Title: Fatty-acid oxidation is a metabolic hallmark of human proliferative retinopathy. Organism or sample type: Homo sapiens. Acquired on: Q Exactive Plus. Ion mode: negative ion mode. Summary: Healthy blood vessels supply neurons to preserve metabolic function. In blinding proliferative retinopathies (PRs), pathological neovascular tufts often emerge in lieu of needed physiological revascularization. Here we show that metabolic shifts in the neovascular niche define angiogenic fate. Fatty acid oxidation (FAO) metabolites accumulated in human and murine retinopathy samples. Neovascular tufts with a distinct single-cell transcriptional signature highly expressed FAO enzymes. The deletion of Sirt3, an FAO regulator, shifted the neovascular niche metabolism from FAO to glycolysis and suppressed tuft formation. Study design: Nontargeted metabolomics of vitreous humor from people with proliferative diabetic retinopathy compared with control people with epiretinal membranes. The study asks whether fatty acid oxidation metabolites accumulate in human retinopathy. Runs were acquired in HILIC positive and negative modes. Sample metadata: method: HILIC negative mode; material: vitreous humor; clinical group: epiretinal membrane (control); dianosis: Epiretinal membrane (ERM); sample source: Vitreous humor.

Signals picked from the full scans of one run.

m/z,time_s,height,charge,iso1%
293.179,878,5.8e5,1,17
339.200,878,5.4e5,1,24
291.200,878,2.7e5,-,-
305.216,880,9.3e5,1,18
319.232,880,2.9e5,1,21
227.202,880,1.0e6,1,16
253.217,880,1.6e5,-,-
307.195,880,3.3e5,-,-
175.036,881,2.2e5,-,-
108.996,881,6.4e5,-,-
241.217,881,1.7e5,-,-
271.031,882,1.8e5,-,-
121.030,883,3.8e5,-,-
172.950,884,3.6e5,-,-
313.042,884,3.4e5,-,-
175.035,884,2.4e5,-,-
250.145,885,3.5e5,1,16
155.947,886,6.2e5,-,-
274.060,886,6.0e5,-,-
121.030,886,4.2e5,-,-
108.996,886,4.0e5,-,-
281.249,886,3.0e5,1,19
172.950,887,2.9e5,-,-
211.065,888,6.6e5,-,-
138.020,888,2.2e5,-,-
156.013,888,1.2e6,-,-
121.030,888,4.2e5,-,-
175.037,888,2.2e5,-,-
115.040,889,2.9e5,-,-
172.951,889,2.7e5,-,-
90.028,889,1.5e5,-,-
155.002,890,1.5e6,-,-
127.001,890,1.8e5,-,-
129.056,890,1.8e5,-,-
256.236,890,5.7e5,1,11
172.950,891,3.0e5,-,-
76.970,892,6.4e5,-,-
108.996,893,4.1e5,-,-
155.947,895,6.8e5,-,-
352.038,895,5.0e5,-,-
283.264,895,1.7e6,1,21
175.037,895,2.2e5,-,-
272.089,895,1.5e5,-,-
121.030,896,3.7e5,-,-
249.977,896,2.4e5,-,-
108.996,897,7.8e5,-,-
172.950,898,2.6e5,-,-
175.037,899,2.4e5,-,-
175.035,899,2.2e5,-,-
76.970,899,1.0e6,-,-
155.002,899,1.9e6,1,3
155.947,901,6.5e5,-,-
172.951,901,3.1e5,-,-
175.037,902,2.5e5,-,-
76.970,903,1.2e6,-,-
90.986,903,2.7e5,-,-
286.105,904,2.5e5,-,-
213.075,905,2.3e5,-,-
155.002,905,1.9e6,-,-
105.989,906,2.8e5,-,-
172.951,908,2.9e5,-,-
89.024,908,1.8e6,-,-
95.980,908,3.9e5,-,-
155.947,908,7.7e5,-,-
138.020,910,1.8e5,-,-
212.061,910,1.8e5,-,-
89.024,910,1.6e6,-,-
110.993,911,1.8e5,-,-
212.086,912,5.2e5,-,-
109.996,912,2.8e5,-,-
95.980,913,5.2e5,-,-
212.065,913,5.3e5,-,-
89.024,914,1.7e6,-,-
175.037,914,2.5e5,-,-
110.993,915,2.5e5,-,-
89.024,915,1.6e6,-,-
172.951,916,2.6e5,-,-
90.986,916,1.1e6,-,-
123.012,916,7.7e5,-,-
95.980,917,5.1e5,-,-
254.020,917,2.2e5,-,-
175.035,918,2.9e5,-,-
90.986,919,1.3e6,-,-
155.947,919,7.0e5,-,-
141.001,919,1.6e5,-,-
213.075,919,4.2e5,-,-
89.024,920,1.5e6,-,-
90.986,920,1.5e6,-,-
172.951,921,2.4e5,-,-
109.996,922,5.4e5,-,-
141.001,922,1.5e5,-,-
110.993,922,3.7e5,-,-
78.967,922,1.8e5,-,-
172.952,923,2.1e5,-,-
109.996,923,5.3e5,-,-
212.086,925,6.7e5,-,-
212.057,925,1.6e5,-,-
89.024,925,1.5e6,-,-
141.017,925,1.9e6,-,-
175.037,926,2.5e5,-,-
89.024,927,1.7e6,-,-
110.000,927,1.5e5,-,-
175.035,928,3.1e5,-,-
141.001,928,1.8e5,-,-
172.952,928,1.6e5,-,-
109.996,928,6.8e5,-,-
95.980,928,5.5e5,-,-
369.105,928,1.5e5,-,-
78.967,929,2.6e5,-,-
110.993,930,5.3e5,-,-
212.092,930,1.8e5,-,-
141.001,930,1.9e5,-,-
175.037,931,2.6e5,-,-
172.952,931,1.5e5,-,-
212.061,932,3.4e5,-,-
141.017,932,1.8e6,-,-
109.996,933,8.1e5,-,-
110.993,933,5.0e5,-,-
78.967,933,2.1e5,-,-
108.999,933,1.9e5,-,-
89.024,933,1.6e6,-,-
110.993,934,5.8e5,-,-
141.017,935,1.8e6,-,-
95.980,935,5.0e5,-,-
78.967,935,2.2e5,-,-
175.036,936,3.1e5,-,-
109.996,936,8.6e5,-,-
78.967,936,2.3e5,-,-
141.001,936,2.3e5,-,-
110.000,936,2.3e5,-,-
77.970,937,3.7e5,-,-
110.993,937,6.1e5,-,-
212.061,938,3.1e5,-,-
95.980,938,5.3e5,-,-
78.967,938,2.5e5,-,-
141.017,939,1.8e6,-,-
172.951,939,1.7e5,-,-
175.037,939,2.8e5,-,-
212.092,940,2.0e5,-,-
109.996,940,9.1e5,-,-
89.024,941,1.7e6,-,-
110.993,941,6.5e5,-,-
175.036,941,3.6e5,-,-
78.967,941,2.7e5,-,-
172.966,941,1.7e5,-,-
155.002,942,1.1e6,-,-
172.951,944,1.6e5,-,-
109.996,944,9.2e5,-,-
110.000,944,2.3e5,-,-
78.967,944,2.4e5,-,-
175.035,945,3.2e5,-,-
207.059,945,1.7e5,-,-
110.993,945,6.4e5,-,-
124.012,945,2.7e5,-,-
141.001,945,1.9e5,-,-
77.970,946,3.7e5,-,-
78.967,946,2.2e5,-,-
89.024,947,1.7e6,-,-
212.092,947,2.1e5,-,-
172.965,947,1.7e5,-,-
141.001,948,1.9e5,-,-
286.050,948,1.6e5,-,-
110.993,948,6.0e5,-,-
78.967,948,2.3e5,-,-
157.033,948,2.1e5,-,-
136.936,949,1.6e5,-,-
175.036,949,3.4e5,-,-
110.000,950,2.3e5,-,-
172.951,950,1.5e5,-,-
78.967,950,2.1e5,-,-
109.996,950,1.0e6,-,-
212.061,950,3.9e5,-,-
172.965,950,1.7e5,-,-
119.017,951,1.3e6,-,-
110.993,951,7.3e5,-,-
141.001,951,1.9e5,-,-
89.024,952,1.6e6,-,-
175.036,952,3.3e5,-,-
78.967,952,2.2e5,-,-
141.001,952,1.9e5,-,-
172.951,952,1.6e5,-,-
214.079,953,3.7e5,-,-
172.966,953,1.7e5,-,-
89.024,954,1.5e6,-,-
78.967,954,2.5e5,-,-
172.951,955,1.6e5,-,-
110.993,955,7.2e5,-,-
141.017,956,1.9e6,-,-
110.000,956,2.7e5,-,-
172.965,956,1.6e5,-,-
117.001,956,1.7e5,-,-
207.080,956,1.5e5,-,-
78.967,957,2.9e5,-,-
89.024,957,1.7e6,-,-
110.993,957,6.6e5,-,-
95.980,958,5.8e5,-,-
141.017,958,1.8e6,-,-
